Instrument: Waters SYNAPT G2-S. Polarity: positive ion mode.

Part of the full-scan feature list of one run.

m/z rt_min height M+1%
761.208 14.00 5.7e2 -
324.148 14.00 5.2e2 -
515.530 14.00 5.9e2 -
739.368 14.00 4.7e2 -
296.290 14.01 4.3e2 -
611.174 14.01 4.3e2 -
576.269 14.01 3.9e2 -
493.224 14.01 6.7e2 -
741.300 14.01 4.5e2 -
720.339 14.01 5.6e2 -
505.226 14.01 5.4e2 -
533.237 14.01 4.3e2 -
556.232 14.02 4.8e2 -
758.320 14.02 4.1e2 -
762.376 14.02 4.0e2 -
674.310 14.04 6.7e2 -
701.302 14.04 6.5e2 -
158.949 14.04 6.4e2 -
577.249 14.04 5.2e2 -
637.315 14.04 4.9e2 -
753.376 14.05 6.4e2 -
690.346 14.05 5.2e2 -
286.306 14.05 5.1e2 -
613.285 14.05 4.4e2 -
280.093 14.05 4.2e2 -
659.233 14.06 5.1e2 -
928.452 14.06 4.8e2 -
701.328 14.06 4.1e2 -
329.106 14.06 4.8e2 -
480.212 14.06 4.5e2 -
670.265 14.06 4.3e2 -
808.390 14.06 4.2e2 -
635.299 14.06 4.4e2 -
833.223 14.07 5.5e2 -
599.225 14.07 4.4e2 -
781.383 14.07 4.1e2 -
588.200 14.07 8.2e2 -
152.068 14.07 5.0e2 -
400.140 14.07 4.3e2 -
831.408 14.08 4.0e2 -
